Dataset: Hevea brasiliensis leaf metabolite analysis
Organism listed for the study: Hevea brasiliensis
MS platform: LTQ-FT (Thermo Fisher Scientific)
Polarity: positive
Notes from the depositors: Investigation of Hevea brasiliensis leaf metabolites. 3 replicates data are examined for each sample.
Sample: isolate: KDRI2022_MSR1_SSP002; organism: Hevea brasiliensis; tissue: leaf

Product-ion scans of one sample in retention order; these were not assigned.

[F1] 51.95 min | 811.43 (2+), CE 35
Peak m/z|RelativeIntensity
736.67|100
680.17|53
737.47|22
788.27|18
666.18|16
722.73|15
1165.57|15
1164.56|14
681.08|11
794.02|8
1065.47|7
1222.57|7
793.22|7
728.01|6

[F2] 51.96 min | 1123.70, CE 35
Peak m/z|RelativeIntensity
1065.62|100
1105.62|25
994.58|7
1066.69|4
1037.65|4
1095.66|3
863.48|3
898.57|2
1061.70|2
948.62|1
1106.72|1

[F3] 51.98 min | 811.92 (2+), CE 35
Peak m/z|RelativeIntensity
737.50|100
736.73|73
681.03|46
680.25|42
788.76|29
1165.55|18
1166.53|14
666.31|13
723.59|11
722.78|10
793.83|9
667.07|9
1164.53|9
802.34|8

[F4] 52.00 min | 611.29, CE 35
Peak m/z|RelativeIntensity
449.24|100
450.30|94
398.30|72
399.30|64
397.34|36
448.24|35
579.33|29
578.31|15
195.12|15
437.18|14
438.18|12
366.21|12
367.21|9
369.22|9

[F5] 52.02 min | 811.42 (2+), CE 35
Peak m/z|RelativeIntensity
736.71|100
680.24|54
737.50|27
788.32|18
1165.57|15
666.19|14
1164.56|13
722.78|13
681.03|11
793.98|8
1066.54|7
1222.54|7
1065.51|6
793.20|6

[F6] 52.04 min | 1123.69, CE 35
Peak m/z|RelativeIntensity
1065.62|100
1105.65|24
994.58|7
1037.63|4
1066.69|4
1095.60|4
863.52|2
1061.76|2
898.65|1
948.69|1

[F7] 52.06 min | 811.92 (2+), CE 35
Peak m/z|RelativeIntensity
736.76|100
737.48|84
680.30|58
681.01|37
788.67|30
1165.56|23
666.31|18
722.81|16
793.73|12
1166.58|12
723.59|11
1222.54|9
1066.51|9
1164.58|9

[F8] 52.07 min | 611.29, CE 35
Peak m/z|RelativeIntensity
449.29|100
398.28|74
450.28|74
399.30|54
397.23|36
448.28|34
579.28|21
578.37|17
195.08|13
437.25|13
438.24|11
367.31|10
366.24|10
196.08|9

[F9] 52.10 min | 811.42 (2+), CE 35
Peak m/z|RelativeIntensity
736.74|100
680.24|45
737.51|30
1165.58|16
788.28|15
681.01|14
1164.51|13
666.61|13
722.70|13
789.09|9
728.08|6
1222.53|6
793.86|6
801.74|6

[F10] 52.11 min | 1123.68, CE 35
Peak m/z|RelativeIntensity
1065.64|100
1105.65|25
994.57|6
1037.62|4
1066.63|4
1095.63|3
863.39|2
898.47|2
948.60|1
1061.70|1
1106.67|1

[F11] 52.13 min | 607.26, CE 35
Peak m/z|RelativeIntensity
395.22|100
396.28|10
363.27|8
575.26|3
265.17|1
591.24|1
195.13|1

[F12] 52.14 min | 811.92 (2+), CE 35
Peak m/z|RelativeIntensity
736.84|100
680.32|50
737.57|37
788.57|25
1165.58|18
681.09|17
722.88|13
666.31|13
793.72|10
1066.50|8
802.21|8
1222.64|8
1164.56|8
1166.58|7

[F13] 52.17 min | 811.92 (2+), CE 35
Peak m/z|RelativeIntensity
737.02|100
680.30|34
681.02|18
788.61|18
1165.55|15
723.03|13
666.47|8
737.96|8
793.68|7
802.17|6
1166.54|6
1164.54|6
1222.56|6
1066.51|5

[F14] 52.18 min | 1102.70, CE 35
Peak m/z|RelativeIntensity
665.31|100
666.39|65
647.29|30
1084.70|28
485.32|24
648.29|20
1083.70|20
486.27|18
1044.51|15
892.40|10
607.26|10
1043.44|8
339.14|8
891.40|7

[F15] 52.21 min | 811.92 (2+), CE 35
Peak m/z|RelativeIntensity
736.81|100
737.54|72
680.26|53
681.06|33
788.62|27
1165.59|21
723.46|13
722.79|12
666.30|12
793.76|12
1166.56|12
802.22|10
1222.59|9
667.02|8

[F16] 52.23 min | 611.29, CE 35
Peak m/z|RelativeIntensity
449.31|100
398.32|73
450.24|57
399.27|43
448.35|42
397.34|40
579.30|23
578.31|16
437.21|14
195.05|13
366.23|10
369.22|9
196.06|8
436.24|7

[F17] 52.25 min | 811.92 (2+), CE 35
Peak m/z|RelativeIntensity
736.83|100
737.51|62
680.34|55
788.64|27
681.09|25
1165.55|21
666.61|18
722.87|13
793.74|10
1164.53|10
1166.55|9
1222.62|9
723.60|9
1066.52|8

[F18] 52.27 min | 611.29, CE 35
Peak m/z|RelativeIntensity
449.24|100
398.27|75
448.24|40
450.20|39
397.26|36
399.26|27
578.25|23
437.22|13
579.29|13
195.08|12
366.30|11
369.21|9
436.25|8
196.07|6

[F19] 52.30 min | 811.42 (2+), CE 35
Peak m/z|RelativeIntensity
736.73|100
680.18|55
737.49|30
788.71|23
722.83|17
681.00|16
1165.61|15
666.20|14
793.59|12
1164.57|12
802.02|9
1066.52|7
1222.60|7
1065.52|5

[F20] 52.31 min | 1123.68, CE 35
Peak m/z|RelativeIntensity
1065.66|100
1105.65|24
994.59|8
1037.65|4
1066.61|3
1095.66|3
863.44|3
898.53|2
1061.76|1
948.63|1

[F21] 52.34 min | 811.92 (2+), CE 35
Peak m/z|RelativeIntensity
736.86|100
680.32|51
737.56|37
1165.56|18
681.10|18
788.42|17
666.31|13
722.88|12
789.10|10
802.22|9
793.71|9
1066.52|8
1222.58|8
1164.54|7

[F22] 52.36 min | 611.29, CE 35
Peak m/z|RelativeIntensity
449.24|100
398.31|74
450.29|44
448.29|39
397.33|37
399.28|29
578.27|24
437.20|15
579.30|14
195.07|14
366.25|11
369.24|9
196.13|8
436.23|7

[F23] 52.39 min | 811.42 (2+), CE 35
Peak m/z|RelativeIntensity
736.65|100
680.13|50
788.16|18
1164.55|16
722.69|14
666.15|13
737.48|11
1165.58|10
1065.49|7
1221.57|7
793.29|7
681.05|6
1222.57|5
727.78|5

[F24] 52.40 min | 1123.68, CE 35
Peak m/z|RelativeIntensity
1065.61|100
1105.67|24
994.59|8
1066.63|4
1037.63|4
1095.68|4
863.48|2
898.56|2
1061.65|2
948.62|2

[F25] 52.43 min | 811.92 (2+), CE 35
Peak m/z|RelativeIntensity
736.87|100
680.32|51
737.58|41
681.12|20
1165.57|19
788.35|16
666.32|15
722.88|13
789.06|13
793.76|11
802.21|9
1222.58|8
1166.59|8
1066.54|8

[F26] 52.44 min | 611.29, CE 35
Peak m/z|RelativeIntensity
449.25|100
398.30|81
450.23|42
448.29|41
397.28|37
399.29|28
578.20|23
579.28|14
195.07|13
437.24|13
366.26|11
369.20|9
436.24|7
196.07|7

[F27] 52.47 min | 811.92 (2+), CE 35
Peak m/z|RelativeIntensity
736.81|100
737.56|73
680.29|56
681.04|32
788.65|31
1165.57|23
666.29|13
722.80|13
723.64|12
794.12|12
1166.58|11
802.23|10
667.04|10
1066.47|9

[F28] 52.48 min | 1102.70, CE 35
Peak m/z|RelativeIntensity
665.26|100
666.36|44
647.31|27
1084.65|26
1083.60|20
485.31|20
648.40|16
486.28|15
1043.43|13
1044.53|11
607.29|11
892.35|8
339.19|7
891.45|6

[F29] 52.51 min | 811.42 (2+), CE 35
Peak m/z|RelativeIntensity
737.03|100
736.43|98
680.58|52
679.89|51
788.16|33
1164.54|29
722.72|23
1165.57|18
666.58|15
665.91|13
1065.52|12
1221.55|12
801.73|9
1222.56|8

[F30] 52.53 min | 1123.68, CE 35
Peak m/z|RelativeIntensity
1065.61|100
1105.65|25
994.62|8
1037.65|4
1066.60|4
1095.66|3
898.55|2
863.56|2
1061.66|2
948.58|2
1106.61|1

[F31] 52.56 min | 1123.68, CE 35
Peak m/z|RelativeIntensity
1065.62|100
1105.67|26
994.63|8
1066.75|4
1095.69|4
1037.64|4
863.52|3
1061.71|2
948.60|1
898.57|1
1106.66|1

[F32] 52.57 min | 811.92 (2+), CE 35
Peak m/z|RelativeIntensity
737.52|100
736.76|85
680.25|50
680.97|43
788.70|30
1165.58|22
666.67|19
1166.53|15
794.11|14
722.83|12
723.52|12
1164.54|8
1066.55|7
1222.63|7

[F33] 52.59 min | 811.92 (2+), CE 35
Peak m/z|RelativeIntensity
736.99|100
680.34|37
788.60|18
681.09|14
1165.56|14
666.33|10
722.90|9
793.73|8
1166.60|6
1164.56|6
738.00|6
1222.60|6
1066.47|5
723.61|5

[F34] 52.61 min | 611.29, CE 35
Peak m/z|RelativeIntensity
449.25|100
398.28|70
450.22|60
399.34|43
448.26|34
397.25|33
579.30|22
578.22|17
195.07|13
437.20|12
366.22|11
369.22|9
438.28|8
196.15|7

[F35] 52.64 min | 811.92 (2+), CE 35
Peak m/z|RelativeIntensity
737.51|100
736.77|72
681.01|44
680.23|35
788.74|28
723.14|18
1165.51|18
1166.59|15
666.98|14
794.15|12
666.23|9
1164.55|7
1066.51|7
1222.67|6

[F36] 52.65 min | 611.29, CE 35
Peak m/z|RelativeIntensity
449.22|100
398.27|75
448.22|42
397.27|37
450.20|33
399.28|23
578.24|23
437.20|13
195.06|12
579.29|12
366.26|10
369.23|9
436.29|8
196.09|6

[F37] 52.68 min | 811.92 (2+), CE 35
Peak m/z|RelativeIntensity
737.04|100
680.47|50
788.63|18
1165.56|14
793.88|10
666.31|9
722.89|9
738.01|8
1066.52|7
802.26|6
1166.58|6
723.58|6
1222.57|6
1164.52|6

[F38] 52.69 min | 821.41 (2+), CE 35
Peak m/z|RelativeIntensity
812.69|100
682.55|78
804.23|59
668.50|51
1226.52|50
739.00|46
1169.48|45
1246.62|40
1133.53|31
725.03|29
1227.58|29
799.15|27
583.32|25
648.38|24

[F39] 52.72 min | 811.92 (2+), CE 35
Peak m/z|RelativeIntensity
737.50|100
736.77|69
681.00|46
680.24|42
788.78|25
666.57|20
723.28|17
1165.60|16
1166.58|15
1164.61|10
793.74|9
1222.54|9
1066.54|8
1223.54|7

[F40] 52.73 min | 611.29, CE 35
Peak m/z|RelativeIntensity
449.23|100
398.30|76
450.21|52
448.23|38
399.30|36
397.26|34
579.39|20
578.26|18
195.12|12
437.23|11
366.24|10
436.27|8
369.32|8
236.17|7

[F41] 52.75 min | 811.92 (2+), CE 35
Peak m/z|RelativeIntensity
737.50|100
736.78|90
681.00|47
680.25|44
789.08|25
1165.59|20
1166.55|16
794.12|15
788.44|15
722.84|14
723.53|13
666.28|12
802.29|8
1164.56|8

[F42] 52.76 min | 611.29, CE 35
Peak m/z|RelativeIntensity
449.22|100
398.23|75
450.20|45
448.22|39
399.24|35
397.22|33
578.29|19
579.25|16
437.16|13
195.06|12
366.24|10
369.23|9
196.09|7
436.19|6

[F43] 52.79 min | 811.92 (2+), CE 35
Peak m/z|RelativeIntensity
736.82|100
680.28|51
737.52|49
681.03|22
1165.56|20
788.37|15
722.87|14
666.27|13
793.70|12
789.04|11
1222.59|9
802.20|9
1164.55|8
1066.52|8

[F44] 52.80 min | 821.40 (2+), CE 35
Peak m/z|RelativeIntensity
812.72|100
682.35|69
1226.47|64
668.46|63
804.56|58
1246.58|49
738.83|38
1169.57|38
733.62|37
1133.51|35
799.35|35
1227.55|30
693.55|28
478.26|26

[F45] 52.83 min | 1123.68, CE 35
Peak m/z|RelativeIntensity
1065.61|100
1105.66|24
994.61|7
1037.64|4
1066.62|4
1095.63|4
863.49|3
1061.72|2
898.59|2
948.72|1
1106.69|1

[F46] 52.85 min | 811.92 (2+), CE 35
Peak m/z|RelativeIntensity
737.13|100
680.27|38
681.01|23
789.02|14
723.09|14
1165.55|14
736.34|12
738.05|10
788.31|9
666.26|9
1166.57|8
793.75|8
802.20|7
1164.56|7

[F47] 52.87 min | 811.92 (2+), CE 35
Peak m/z|RelativeIntensity
736.88|100
680.35|50
737.59|45
681.09|21
1165.59|17
723.10|17
666.32|14
788.37|14
788.97|11
793.76|9
1164.64|9
1166.55|9
1066.49|8
1222.61|8

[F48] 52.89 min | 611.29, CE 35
Peak m/z|RelativeIntensity
449.24|100
398.28|79
450.20|50
448.25|42
397.26|38
399.27|33
578.27|19
579.28|16
195.08|14
366.26|11
437.22|11
369.21|9
196.10|8
436.25|8

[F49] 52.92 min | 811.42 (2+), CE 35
Peak m/z|RelativeIntensity
736.66|100
680.58|40
679.84|25
737.47|21
788.21|18
1164.51|15
1165.57|14
722.70|13
666.54|11
793.26|7
1222.58|6
665.83|6
1065.51|6
1221.57|5

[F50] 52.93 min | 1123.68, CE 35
Peak m/z|RelativeIntensity
1065.63|100
1105.69|24
994.64|7
1066.70|4
1037.62|4
1095.64|3
863.52|2
898.61|2
1061.70|2
948.63|1

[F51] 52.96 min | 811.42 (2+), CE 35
Peak m/z|RelativeIntensity
736.68|100
680.17|50
737.46|28
788.24|18
1165.53|15
1164.54|14
666.15|13
722.72|13
680.96|12
1065.55|6
728.16|6
1066.51|6
794.01|6
1221.51|5

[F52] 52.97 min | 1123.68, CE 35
Peak m/z|RelativeIntensity
1065.64|100
1105.65|23
994.58|8
1066.62|5
1037.66|4
1095.66|4
863.42|3
898.51|2
1106.73|1
1061.66|1
948.59|1

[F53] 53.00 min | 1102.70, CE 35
Peak m/z|RelativeIntensity
666.37|100
665.24|74
1084.64|60
648.37|27
1044.61|24
485.36|21
486.30|20
647.31|20
608.30|12
892.40|11
339.19|11
1043.93|8
607.33|7
971.46|7

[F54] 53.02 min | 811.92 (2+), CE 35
Peak m/z|RelativeIntensity
737.61|100
736.75|70
681.00|47
680.24|37
788.72|27
1166.55|17
1165.59|15
666.99|14
723.48|13
793.86|10
1164.58|9
794.55|9
722.77|8
1066.55|7

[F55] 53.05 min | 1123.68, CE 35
Peak m/z|RelativeIntensity
1065.64|100
1105.66|24
994.59|7
1037.62|4
1066.62|4
1095.65|4
863.45|3
898.52|2
948.58|1
1061.69|1
1106.63|1

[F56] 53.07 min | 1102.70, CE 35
Peak m/z|RelativeIntensity
666.32|100
665.24|99
1084.52|78
648.36|33
1044.36|33
486.34|21
647.23|17
536.47|12
485.48|12
893.38|12
892.65|10
632.94|10
989.67|7
339.14|7

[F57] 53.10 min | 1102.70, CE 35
Peak m/z|RelativeIntensity
666.29|100
665.30|88
1084.44|46
648.39|30
1044.51|24
486.30|23
647.34|18
485.26|16
892.47|11
607.49|10
1043.71|9
339.14|8
893.28|6
971.24|5

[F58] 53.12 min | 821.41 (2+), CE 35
Peak m/z|RelativeIntensity
812.99|100
682.25|94
812.36|87
738.95|84
804.23|82
668.46|81
1226.52|71
1169.53|68
1246.57|64
1133.53|59
677.13|56
682.92|42
702.07|41
1227.59|38

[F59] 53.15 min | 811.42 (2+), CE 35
Peak m/z|RelativeIntensity
737.09|100
680.15|75
736.46|73
788.18|22
666.18|21
1165.54|19
680.97|18
723.04|15
1164.51|14
794.11|12
1222.57|8
1065.48|8
1221.62|8
789.00|8

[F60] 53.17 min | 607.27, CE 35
Peak m/z|RelativeIntensity
395.23|100
363.19|9
396.23|9
575.23|2
591.34|2
265.15|1
